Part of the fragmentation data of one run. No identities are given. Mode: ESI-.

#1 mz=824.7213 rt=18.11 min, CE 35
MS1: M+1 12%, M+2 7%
strong (>30%): 166.051 506.832 612.793 732.814 753.733 753.860
medium (5-30%): 188.784 251.301 257.294

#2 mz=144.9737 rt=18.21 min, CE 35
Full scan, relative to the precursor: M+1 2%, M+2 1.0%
strong (>30%): 56.994
medium (5-30%): 60.992 100.984
weak (<5%): 99.041 101.059

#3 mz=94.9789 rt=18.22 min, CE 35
strong (>30%): 76.968 94.979
weak (<5%): 58.970 77.968

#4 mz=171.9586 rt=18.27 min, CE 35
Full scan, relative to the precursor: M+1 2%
strong (>30%): 65.994 154.946 154.958
medium (5-30%): 52.076 111.080 117.961

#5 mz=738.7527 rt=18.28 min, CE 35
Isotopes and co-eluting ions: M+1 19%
strong (>30%): 195.067 416.708 545.777 720.846

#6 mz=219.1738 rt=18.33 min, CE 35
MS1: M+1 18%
strong (>30%): 219.174
weak (<5%): 219.093 219.129 219.202 219.208 219.268

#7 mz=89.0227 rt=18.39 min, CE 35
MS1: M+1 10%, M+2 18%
strong (>30%): 89.023
weak (<5%): 59.012 62.100 71.272

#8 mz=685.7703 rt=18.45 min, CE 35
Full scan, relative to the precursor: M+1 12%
strong (>30%): 57.891 147.183 160.051 173.047 180.158 239.035 273.893 395.765 511.459 562.624

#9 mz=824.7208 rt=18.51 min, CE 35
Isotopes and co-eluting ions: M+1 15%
strong (>30%): 67.550 73.787 91.242 98.553 129.334 243.412 368.994 451.098 551.412

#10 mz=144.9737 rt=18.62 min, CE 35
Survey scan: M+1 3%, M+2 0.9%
strong (>30%): 56.994
medium (5-30%): 60.992 99.041 100.984

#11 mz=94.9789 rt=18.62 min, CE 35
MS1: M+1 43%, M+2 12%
strong (>30%): 76.968 94.979

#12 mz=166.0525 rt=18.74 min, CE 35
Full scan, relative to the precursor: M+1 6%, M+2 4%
strong (>30%): 79.956 166.053
medium (5-30%): 60.992 68.994 122.966 140.976
weak (<5%): 56.994 59.983 62.916 80.964 80.967 96.986 122.031

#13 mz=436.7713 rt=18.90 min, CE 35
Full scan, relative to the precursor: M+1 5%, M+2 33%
strong (>30%): 236.860
weak (<5%): 72.968 236.899 236.956 254.870

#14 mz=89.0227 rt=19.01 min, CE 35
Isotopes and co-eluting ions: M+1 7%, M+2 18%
strong (>30%): 89.023
weak (<5%): 59.012 71.012

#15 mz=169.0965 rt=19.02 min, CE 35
strong (>30%): 169.097
medium (5-30%): 52.325 53.698 54.742 57.635 91.240 91.246 125.095

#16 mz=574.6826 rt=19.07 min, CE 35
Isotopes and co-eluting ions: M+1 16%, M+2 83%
strong (>30%): 236.860
medium (5-30%): 60.991 374.771
weak (<5%): 67.034 71.010 139.849 496.125

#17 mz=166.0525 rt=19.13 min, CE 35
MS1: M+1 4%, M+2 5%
strong (>30%): 79.956 166.053
medium (5-30%): 68.994 122.966
weak (<5%): 60.991 80.963 114.105 122.031 140.976

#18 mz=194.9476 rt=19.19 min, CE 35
strong (>30%): 94.991
medium (5-30%): 150.945
weak (<5%): 89.023 102.061

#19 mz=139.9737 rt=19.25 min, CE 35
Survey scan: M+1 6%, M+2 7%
strong (>30%): 60.992 95.984
medium (5-30%): 56.994 72.968 74.992 78.957

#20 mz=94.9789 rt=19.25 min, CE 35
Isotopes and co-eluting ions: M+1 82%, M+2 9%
strong (>30%): 76.968 94.979
weak (<5%): 58.970

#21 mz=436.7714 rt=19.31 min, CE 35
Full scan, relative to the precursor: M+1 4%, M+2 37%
strong (>30%): 236.860
weak (<5%): 72.968 236.765 236.964 254.870

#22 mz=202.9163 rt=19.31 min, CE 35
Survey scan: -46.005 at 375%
strong (>30%): 56.994
medium (5-30%): 59.984 84.062 90.908 114.963 120.971 139.178 197.174

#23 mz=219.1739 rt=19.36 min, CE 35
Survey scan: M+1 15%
strong (>30%): 219.174
weak (<5%): 60.992

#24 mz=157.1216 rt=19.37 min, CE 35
strong (>30%): 74.992 157.122
medium (5-30%): 60.991 75.993 90.970 113.059
weak (<5%): 56.994 59.984 117.038 149.020

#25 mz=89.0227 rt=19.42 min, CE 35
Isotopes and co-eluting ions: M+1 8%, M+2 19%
strong (>30%): 89.023
weak (<5%): 71.012 73.010 85.910

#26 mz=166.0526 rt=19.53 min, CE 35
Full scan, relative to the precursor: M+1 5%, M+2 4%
strong (>30%): 79.956 166.053
medium (5-30%): 68.994
weak (<5%): 60.992 80.963 122.032

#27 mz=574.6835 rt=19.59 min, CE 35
strong (>30%): 236.860
medium (5-30%): 60.992 116.958 236.882 265.021 374.772 432.462
weak (<5%): 85.871

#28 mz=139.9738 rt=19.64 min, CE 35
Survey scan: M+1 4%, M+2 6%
strong (>30%): 60.992 95.984
medium (5-30%): 67.066 72.968 74.992 78.957

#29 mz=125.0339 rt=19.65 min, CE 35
strong (>30%): 60.509 61.210 63.861 87.146 90.833 94.123 125.034

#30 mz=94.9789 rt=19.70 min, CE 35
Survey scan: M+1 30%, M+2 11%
strong (>30%): 76.968 94.979
weak (<5%): 76.948

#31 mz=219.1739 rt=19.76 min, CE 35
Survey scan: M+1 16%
strong (>30%): 219.174
weak (<5%): 60.991 78.957

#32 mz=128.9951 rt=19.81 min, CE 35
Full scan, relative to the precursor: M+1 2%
strong (>30%): 58.992 68.994 128.995
medium (5-30%): 85.028
weak (<5%): 50.927 108.888 111.043

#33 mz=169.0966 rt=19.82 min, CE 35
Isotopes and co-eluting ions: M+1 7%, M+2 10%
strong (>30%): 169.097
medium (5-30%): 68.901 71.012 101.107 125.096 142.122 166.797
weak (<5%): 66.991

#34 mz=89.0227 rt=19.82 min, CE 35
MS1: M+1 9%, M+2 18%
strong (>30%): 89.023
medium (5-30%): 59.012
weak (<5%): 52.942 55.899 73.010 74.877 84.953

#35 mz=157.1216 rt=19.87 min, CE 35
strong (>30%): 74.992 90.970 157.122
medium (5-30%): 75.993 113.059

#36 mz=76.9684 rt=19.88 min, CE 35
strong (>30%): 76.968
weak (<5%): 59.984

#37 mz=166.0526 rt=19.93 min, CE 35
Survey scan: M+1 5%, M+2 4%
strong (>30%): 79.956 166.053
medium (5-30%): 68.994
weak (<5%): 60.992 80.963 122.031 122.966 140.976

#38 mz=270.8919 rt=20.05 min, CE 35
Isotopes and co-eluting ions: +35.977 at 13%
strong (>30%): 270.891
medium (5-30%): 166.053 214.925 252.879
weak (<5%): 69.041 69.952 70.908 76.898 76.902

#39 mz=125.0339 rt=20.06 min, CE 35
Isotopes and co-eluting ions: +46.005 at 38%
strong (>30%): 53.987 73.661 75.192 78.540 81.033 83.188 110.189 119.410 125.034

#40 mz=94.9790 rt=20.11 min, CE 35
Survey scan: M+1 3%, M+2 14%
strong (>30%): 76.968 94.979
weak (<5%): 58.970

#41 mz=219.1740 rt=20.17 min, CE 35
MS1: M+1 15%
strong (>30%): 219.174
weak (<5%): 219.080 219.139 219.219 219.256

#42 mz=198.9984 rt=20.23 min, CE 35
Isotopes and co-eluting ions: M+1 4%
strong (>30%): 128.995
medium (5-30%): 58.992 60.991 68.994 146.986 154.958
weak (<5%): 55.957 63.906 78.957 90.970 155.107 165.867 180.954 194.052

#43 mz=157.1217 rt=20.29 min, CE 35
strong (>30%): 90.970 157.122
medium (5-30%): 74.992 113.059
weak (<5%): 75.993 90.995 133.016

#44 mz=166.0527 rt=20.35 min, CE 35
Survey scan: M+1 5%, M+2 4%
strong (>30%): 79.956 166.053
medium (5-30%): 68.994 122.966
weak (<5%): 56.994 60.992 80.963 122.031 140.977

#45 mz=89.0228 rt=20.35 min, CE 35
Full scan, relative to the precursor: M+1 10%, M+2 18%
strong (>30%): 89.023
medium (5-30%): 59.012
weak (<5%): 73.010 81.963

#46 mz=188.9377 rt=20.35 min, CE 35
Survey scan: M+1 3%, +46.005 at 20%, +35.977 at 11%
strong (>30%): 56.994 188.938
medium (5-30%): 59.984 114.963 148.960
weak (<5%): 102.054 113.857 130.951

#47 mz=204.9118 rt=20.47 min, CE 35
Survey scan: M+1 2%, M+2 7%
strong (>30%): 56.994 204.912
medium (5-30%): 59.984 72.968 114.963 120.970
weak (<5%): 68.898 77.066 91.940 99.042 130.937

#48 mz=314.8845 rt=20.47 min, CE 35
strong (>30%): 296.872 314.883
medium (5-30%): 91.244 106.580 197.271 242.140 250.394 267.564

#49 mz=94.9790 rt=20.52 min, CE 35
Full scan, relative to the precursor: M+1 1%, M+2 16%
strong (>30%): 76.968 94.979
weak (<5%): 58.970

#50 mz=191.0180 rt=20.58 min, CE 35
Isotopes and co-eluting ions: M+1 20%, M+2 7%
strong (>30%): 87.007 111.007 164.938 168.959
medium (5-30%): 62.010 71.961 85.028 90.970

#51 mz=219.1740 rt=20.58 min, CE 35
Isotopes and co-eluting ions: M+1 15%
strong (>30%): 219.174
weak (<5%): 219.081 219.129 219.138 219.255

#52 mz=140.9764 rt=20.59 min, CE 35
strong (>30%): 74.992
medium (5-30%): 75.993
weak (<5%): 56.994 60.991 117.039 122.966

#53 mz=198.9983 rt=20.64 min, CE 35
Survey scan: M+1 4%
strong (>30%): 128.995
medium (5-30%): 58.992 68.994 78.957 146.986 154.958
weak (<5%): 96.863 128.950 129.035 130.990 172.975 175.001 176.941 180.954

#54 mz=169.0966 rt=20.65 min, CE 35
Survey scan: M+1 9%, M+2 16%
strong (>30%): 169.097
medium (5-30%): 71.012 94.991 95.052 125.095 142.121 153.090

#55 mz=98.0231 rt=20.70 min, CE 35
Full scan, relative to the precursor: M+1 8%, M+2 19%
strong (>30%): 98.023
weak (<5%): 60.992 68.994 69.004 74.960

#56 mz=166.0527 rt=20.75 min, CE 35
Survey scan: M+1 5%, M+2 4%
strong (>30%): 79.956 166.053
medium (5-30%): 68.994 122.966
weak (<5%): 56.994 60.991 80.963 140.976

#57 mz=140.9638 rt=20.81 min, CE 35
strong (>30%): 74.992
medium (5-30%): 75.993
weak (<5%): 56.994 60.991 93.108 96.008 122.966 140.964

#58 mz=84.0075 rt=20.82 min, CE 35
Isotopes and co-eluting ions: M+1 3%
strong (>30%): 57.791 59.280 67.126 77.418

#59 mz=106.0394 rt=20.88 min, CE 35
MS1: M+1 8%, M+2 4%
strong (>30%): 106.039
medium (5-30%): 50.115 51.413 67.866 87.923 96.477 100.849 101.498

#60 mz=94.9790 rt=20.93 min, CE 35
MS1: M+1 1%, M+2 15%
strong (>30%): 76.968 94.979
weak (<5%): 58.970

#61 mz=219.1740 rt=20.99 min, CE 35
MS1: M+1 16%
strong (>30%): 219.174
weak (<5%): 78.957

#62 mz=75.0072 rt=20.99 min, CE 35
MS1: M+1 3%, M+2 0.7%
strong (>30%): 75.007
weak (<5%): 50.059 65.856 72.991

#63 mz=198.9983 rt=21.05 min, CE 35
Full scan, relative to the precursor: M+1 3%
strong (>30%): 128.995
medium (5-30%): 58.992 68.994 78.957 146.986 154.958
weak (<5%): 57.993 90.970 128.958 130.991 176.941 178.150 180.955 190.998

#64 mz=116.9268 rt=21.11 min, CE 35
strong (>30%): 60.992 116.927
medium (5-30%): 72.968 73.028 99.924
weak (<5%): 59.012 60.948 71.049 74.992 98.020

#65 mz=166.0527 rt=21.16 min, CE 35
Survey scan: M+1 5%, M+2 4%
strong (>30%): 79.956 166.053
medium (5-30%): 68.994
weak (<5%): 60.992 79.976 80.963 122.966 140.976

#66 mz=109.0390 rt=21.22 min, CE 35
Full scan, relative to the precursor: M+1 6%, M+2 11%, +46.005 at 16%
strong (>30%): 52.085 55.156 56.808 64.005 72.798 78.213 91.244 100.846 106.317

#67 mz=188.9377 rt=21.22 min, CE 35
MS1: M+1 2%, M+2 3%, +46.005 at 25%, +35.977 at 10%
strong (>30%): 56.994 188.938
medium (5-30%): 59.984 114.963 148.960
weak (<5%): 83.048 102.054 111.003 126.920 162.959

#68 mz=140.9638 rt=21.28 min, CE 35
strong (>30%): 74.992
medium (5-30%): 56.994 75.993
weak (<5%): 58.945 60.992 67.917 69.033 76.915 114.951 140.964

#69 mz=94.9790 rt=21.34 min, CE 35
strong (>30%): 76.968 94.979
weak (<5%): 58.970

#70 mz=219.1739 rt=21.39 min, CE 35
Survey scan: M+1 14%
strong (>30%): 219.174
weak (<5%): 78.957

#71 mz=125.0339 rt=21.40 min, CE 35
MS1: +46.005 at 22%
strong (>30%): 65.997 67.029 109.136 125.034

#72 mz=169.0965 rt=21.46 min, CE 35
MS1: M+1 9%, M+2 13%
strong (>30%): 169.096
medium (5-30%): 81.878 83.927 94.991 125.096 142.122 150.937 152.107

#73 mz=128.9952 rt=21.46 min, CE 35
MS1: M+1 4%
strong (>30%): 58.992 68.994 128.995
medium (5-30%): 85.028

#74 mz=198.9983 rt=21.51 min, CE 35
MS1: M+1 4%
strong (>30%): 128.995
medium (5-30%): 58.992 68.994 78.957 146.986 154.958
weak (<5%): 90.970 128.958 130.990 132.983 150.041 158.986 172.976 176.942

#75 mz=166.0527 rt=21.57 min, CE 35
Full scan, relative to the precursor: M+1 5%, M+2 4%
strong (>30%): 79.956 166.053
medium (5-30%): 68.994
weak (<5%): 56.994 60.992 80.963 122.966 140.976

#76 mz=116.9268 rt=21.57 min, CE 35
strong (>30%): 60.992 116.927
medium (5-30%): 72.968 73.028 74.992 99.924
weak (<5%): 59.012 74.023

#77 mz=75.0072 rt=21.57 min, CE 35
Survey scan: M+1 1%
strong (>30%): 75.007
medium (5-30%): 72.991
weak (<5%): 52.181 53.125 57.905 59.291 64.742 65.662 67.496

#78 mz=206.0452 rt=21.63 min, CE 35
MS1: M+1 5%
strong (>30%): 166.053
medium (5-30%): 74.992 79.956 188.938
weak (<5%): 56.994 140.964 162.958

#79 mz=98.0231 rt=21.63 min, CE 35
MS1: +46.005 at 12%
strong (>30%): 98.023
medium (5-30%): 70.028
weak (<5%): 60.992

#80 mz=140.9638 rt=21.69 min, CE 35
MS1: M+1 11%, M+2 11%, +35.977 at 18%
strong (>30%): 74.992
medium (5-30%): 75.993
weak (<5%): 56.994 60.991 79.902 94.964 122.966 135.102 140.964

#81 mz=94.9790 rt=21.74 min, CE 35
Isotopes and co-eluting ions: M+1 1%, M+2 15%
strong (>30%): 76.968 94.979
weak (<5%): 58.970

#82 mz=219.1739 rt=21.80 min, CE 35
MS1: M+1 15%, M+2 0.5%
strong (>30%): 219.174
weak (<5%): 219.084 219.131 219.219 219.253

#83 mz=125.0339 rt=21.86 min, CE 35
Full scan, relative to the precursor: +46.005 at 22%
strong (>30%): 51.119 58.255 74.352 80.482 89.210 91.242 109.170 125.034

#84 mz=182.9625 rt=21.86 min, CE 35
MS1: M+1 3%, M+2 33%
strong (>30%): 112.959
weak (<5%): 68.994 73.918 86.037 112.984 119.109 182.963

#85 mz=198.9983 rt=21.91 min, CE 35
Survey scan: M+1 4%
strong (>30%): 128.995
medium (5-30%): 58.992 68.994 78.957 146.986 154.958
weak (<5%): 90.969 124.044 129.033 129.998 154.946 172.975 180.955

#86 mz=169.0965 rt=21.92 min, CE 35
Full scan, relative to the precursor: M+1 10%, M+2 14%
strong (>30%): 169.097
medium (5-30%): 71.012 94.991 118.117 125.095 142.122

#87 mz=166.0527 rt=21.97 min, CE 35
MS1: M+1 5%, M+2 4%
strong (>30%): 79.956 166.053
medium (5-30%): 68.994
weak (<5%): 60.991 80.963 122.966 140.976

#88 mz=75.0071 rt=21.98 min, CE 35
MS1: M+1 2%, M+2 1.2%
strong (>30%): 75.007
weak (<5%): 61.982 62.252 72.991

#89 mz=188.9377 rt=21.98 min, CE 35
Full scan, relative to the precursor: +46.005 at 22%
strong (>30%): 56.994 188.938
medium (5-30%): 59.984 114.963 148.960

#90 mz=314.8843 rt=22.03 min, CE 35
strong (>30%): 296.874 314.884
medium (5-30%): 55.800 56.333 59.615 71.835 75.732 77.305 127.261 152.658

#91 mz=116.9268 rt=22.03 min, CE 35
strong (>30%): 60.992 116.927
medium (5-30%): 72.968 73.028 99.924
weak (<5%): 59.012 74.992

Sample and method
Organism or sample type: Mus musculus
Acquired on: Thermo Q Exactive Orbitrap
Sample: genotype: wild type dam; time: embryonic day 15; treatment: 13C-glucose infusion of dam for 3 hours; material: fetal brain; health: normal pregnancy (euglycemic)
Data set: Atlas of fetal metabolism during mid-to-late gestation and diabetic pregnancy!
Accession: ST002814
